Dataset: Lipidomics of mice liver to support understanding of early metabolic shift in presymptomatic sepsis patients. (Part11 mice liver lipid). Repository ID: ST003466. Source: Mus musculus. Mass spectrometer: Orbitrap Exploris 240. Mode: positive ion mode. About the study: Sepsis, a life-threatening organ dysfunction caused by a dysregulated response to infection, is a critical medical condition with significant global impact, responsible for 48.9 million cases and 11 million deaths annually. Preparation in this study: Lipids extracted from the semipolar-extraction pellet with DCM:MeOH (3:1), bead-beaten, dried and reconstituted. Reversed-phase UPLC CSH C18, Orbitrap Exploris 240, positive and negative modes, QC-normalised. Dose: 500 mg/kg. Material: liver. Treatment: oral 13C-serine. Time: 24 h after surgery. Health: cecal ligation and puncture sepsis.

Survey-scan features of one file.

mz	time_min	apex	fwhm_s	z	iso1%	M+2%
903.655	13.61	1.4e6	4	1	78	41
1202.389	13.62	6.9e6	3	1	105	-
1188.364	13.62	2.1e6	4	1	116	96
203.086	13.62	1.5e6	4	-	-	-
787.668	13.63	5.3e7	4	1	62	28
809.651	13.63	1.0e7	4	1	64	30
825.622	13.63	1.7e6	3	1	45	-
758.222	13.65	5.1e6	4	1	73	64
607.470	13.65	4.2e6	3	1	34	11
816.647	13.65	3.9e6	7	1	49	15
586.541	13.65	2.2e6	4	1	47	9
551.503	13.65	1.9e6	4	1	40	-
591.496	13.66	9.2e6	4	1	40	9
1160.002	13.66	3.0e6	3	1	76	27
633.486	13.70	3.8e6	4	1	41	13
617.512	13.71	8.4e6	5	1	45	11
758.569	13.71	1.7e6	2	1	48	-
640.587	13.71	1.7e6	4	1	48	13
786.601	13.71	1.5e6	3	-	-	-
612.556	13.72	7.3e6	5	1	47	11
718.634	13.73	1.5e6	3	1	55	17
1262.049	13.73	1.5e6	3	1	86	42
662.572	13.74	3.9e7	3	1	47	12
667.527	13.74	3.1e7	4	1	46	12
683.501	13.74	1.2e7	4	1	49	19
690.603	13.74	8.1e6	3	1	47	15
704.619	13.74	6.1e6	3	1	57	15
663.454	13.74	2.8e6	62	1	43	-
922.290	13.74	2.6e6	3	1	93	-
680.480	13.74	1.9e6	45	-	-	-
738.549	13.74	1.4e6	66	-	-	-
620.598	13.82	4.8e6	4	1	59	-
642.580	13.82	4.3e6	4	1	58	32
616.564	13.82	1.9e6	5	1	49	22
693.687	13.82	1.8e6	4	1	66	34
602.587	13.82	1.5e6	4	1	54	-
594.582	13.83	2.0e6	4	1	62	27
832.664	13.84	1.5e6	4	1	58	37
643.527	13.85	1.3e7	4	1	45	12
638.572	13.85	1.2e7	3	1	45	14
659.501	13.85	5.6e6	4	1	44	17
666.603	13.85	2.4e6	4	1	46	-
815.699	13.85	2.1e6	5	-	-	-
816.703	13.85	1.8e6	5	1	67	29
680.619	13.85	1.7e6	3	1	54	17
664.588	13.86	1.4e6	3	1	52	-
1026.193	13.87	1.6e6	4	1	97	96
646.613	13.90	8.2e6	4	1	56	24
719.702	13.90	3.1e6	4	1	58	23
628.603	13.90	2.0e6	4	1	57	23
668.595	13.91	6.7e6	4	1	60	25
620.598	13.92	3.7e6	4	1	47	14
642.580	13.93	3.8e6	3	1	40	-
693.687	13.93	1.4e6	4	1	49	-
1220.345	13.94	4.9e7	3	1	113	-
736.543	13.94	1.1e7	63	1	50	-
1276.408	13.94	4.7e6	4	1	125	-
202.078	13.94	2.6e6	5	1	13	-
1248.373	13.94	2.1e6	3	1	109	-
801.684	13.95	3.8e6	5	1	67	26
1040.336	13.97	1.1e7	3	1	101	88
669.543	14.00	1.5e6	4	1	46	-
664.588	14.00	1.4e6	4	1	55	11
1176.210	14.03	2.2e6	5	1	109	-
634.614	14.11	1.9e6	4	1	53	21
656.596	14.11	1.9e6	4	1	50	19
1116.243	14.11	1.7e6	4	1	97	102
832.241	14.17	1.7e6	4	1	79	70
1294.364	14.21	2.9e7	4	1	126	-
1350.426	14.21	2.9e6	4	1	130	-
837.682	14.23	1.4e6	5	1	60	28
815.700	14.24	9.4e6	5	1	61	23
619.527	14.26	1.8e7	4	1	41	9
1216.065	14.26	6.1e6	3	1	83	37
635.501	14.26	6.1e6	5	1	38	12
642.603	14.26	1.5e6	3	1	46	9
614.572	14.27	7.3e6	3	1	41	10
647.459	14.27	6.0e6	5	1	50	12
579.535	14.27	4.7e6	3	1	38	7
656.620	14.27	1.6e6	3	1	48	9
1114.354	14.31	7.0e6	3	1	104	101
744.592	14.33	1.8e7	4	1	51	15
749.548	14.33	1.1e7	4	1	56	15
800.655	14.33	5.5e6	4	1	60	19
772.624	14.33	5.3e6	4	1	57	16
765.522	14.33	4.9e6	4	1	55	19
786.640	14.33	4.0e6	4	1	54	14
727.566	14.33	3.2e6	4	1	58	18
202.078	14.37	1.9e6	7	1	12	-
648.629	14.38	4.5e7	4	1	59	29
670.611	14.38	2.8e7	4	1	59	28
721.718	14.38	1.8e7	4	1	63	31
630.618	14.38	1.2e7	4	1	60	26
686.585	14.38	4.5e6	4	1	54	33
707.704	14.38	3.3e6	4	1	57	34
1319.236	14.38	3.0e6	3	1	72	43
1318.232	14.38	2.2e6	3	-	-	-
622.613	14.40	8.2e6	4	1	53	23
695.702	14.40	3.3e6	4	1	60	26
604.603	14.40	2.7e6	4	1	58	23
644.595	14.41	6.2e6	4	1	51	24
1368.383	14.46	1.8e7	3	1	133	-
1425.446	14.46	3.3e6	3	1	113	88
1424.446	14.46	2.2e6	4	-	-	-
524.459	14.56	1.6e6	7	-	-	-
650.645	14.57	2.0e6	4	-	-	-
672.626	14.57	1.5e6	4	1	68	-
651.648	14.57	1.4e6	4	1	58	20
269.226	14.58	3.1e7	4	1	22	2
1188.373	14.59	4.2e6	3	1	114	-
658.611	14.67	1.5e6	4	1	51	20
636.629	14.67	1.4e6	4	1	52	19
1442.402	14.68	9.9e6	3	1	142	-
647.559	14.78	9.3e6	4	1	43	10
642.603	14.78	4.2e6	4	1	43	10
663.533	14.78	3.3e6	4	1	44	14
1272.128	14.78	1.4e6	3	1	83	40
1262.393	14.84	2.8e6	3	1	120	-
672.627	14.90	3.9e6	5	1	60	26
650.645	14.91	3.8e6	5	1	56	27
723.734	14.91	1.4e6	5	1	65	31
772.685	14.94	1.4e7	21	1	52	16
699.596	14.94	1.3e7	6	1	46	14
721.577	14.94	9.3e6	8	1	49	14
737.546	14.94	2.7e6	24	1	48	18
758.670	14.94	2.3e6	7	1	53	15
744.653	14.95	2.1e6	15	1	49	-
812.655	14.98	4.9e6	4	1	59	18
833.584	14.98	2.7e6	4	1	62	22
818.614	14.98	1.9e6	4	1	30	-
840.686	15.08	1.7e7	4	1	60	19
1336.411	15.08	2.4e6	3	1	119	-
838.670	15.08	1.7e6	3	-	-	-
839.670	15.08	1.6e6	4	-	-	-
812.655	15.09	8.6e7	4	1	58	18
868.717	15.09	3.3e7	4	1	61	22
817.610	15.09	3.3e7	5	1	57	18
854.702	15.09	1.3e7	4	1	69	19
833.584	15.09	1.2e7	5	1	66	25
795.628	15.09	9.0e6	4	1	71	19
202.078	15.10	2.8e6	5	1	12	-
269.226	15.14	1.6e6	4	1	21	-
1467.006	15.22	5.1e6	4	1	87	45
918.755	15.62	1.7e6	7	1	64	-
944.770	15.65	5.0e6	5	1	68	29
949.726	15.65	2.9e6	5	1	65	22
965.700	15.65	2.7e6	5	1	70	33
1000.833	15.65	1.8e6	5	1	72	28
968.769	15.69	1.4e6	4	1	62	-
925.726	15.78	2.9e6	5	1	65	21
941.700	15.78	2.3e6	5	1	69	32
920.770	15.79	4.9e6	4	1	66	29
976.833	15.79	1.9e6	5	1	74	30
894.754	15.81	3.0e6	5	1	66	-
899.710	15.81	1.9e6	7	1	58	-
1000.832	15.82	2.0e6	4	1	75	-
944.770	15.84	5.4e6	4	1	71	-
949.726	15.84	3.3e6	4	1	72	-
965.699	15.84	2.7e6	5	1	69	-
844.739	15.84	1.8e6	7	1	64	23
970.785	15.84	1.6e6	4	1	76	-
972.799	15.84	1.4e6	4	1	57	26
891.684	15.86	2.0e6	5	1	61	25
870.754	15.87	5.6e6	7	1	65	25
875.710	15.87	3.2e6	5	1	62	19
926.816	15.87	2.7e6	7	1	61	22
901.725	15.88	5.3e6	4	1	63	22
917.699	15.88	3.4e6	5	1	66	26
896.770	15.89	1.1e7	5	1	67	29
952.832	15.89	4.5e6	5	1	66	24
938.817	15.89	2.0e6	4	1	69	28
924.799	15.90	1.7e6	5	1	67	-
756.690	15.91	9.0e6	8	1	53	15
700.628	15.91	8.8e6	9	1	48	14
705.582	15.91	5.7e6	11	1	45	13
742.674	15.91	2.5e6	10	1	62	14
728.658	15.91	2.3e6	8	1	58	15
920.770	15.92	3.2e7	4	1	68	26
925.725	15.92	1.3e7	5	1	65	26
976.832	15.92	1.1e7	5	1	73	28
941.699	15.92	8.8e6	5	1	69	31
962.817	15.92	5.1e6	5	1	76	31
202.078	15.92	2.3e6	6	1	12	-
683.600	15.92	1.5e6	8	1	41	14
721.553	15.92	1.4e6	9	1	42	16
946.786	15.94	9.8e6	4	1	72	-
948.799	15.94	7.3e6	5	1	61	22
951.742	15.94	4.0e6	5	1	62	25
1002.848	15.94	3.5e6	4	1	68	34
967.715	15.94	2.8e6	5	1	65	34
974.816	15.94	1.8e6	5	1	63	-
988.833	15.94	1.4e6	5	1	95	-
896.770	16.06	2.7e7	5	1	66	23
901.725	16.06	1.2e7	5	1	68	23
952.832	16.06	1.2e7	4	1	70	26
917.699	16.06	7.6e6	5	1	60	30
924.798	16.06	6.2e6	5	1	55	23
950.815	16.06	1.8e6	5	1	63	-
922.786	16.07	9.5e6	4	1	65	-
938.817	16.07	4.9e6	5	1	66	27
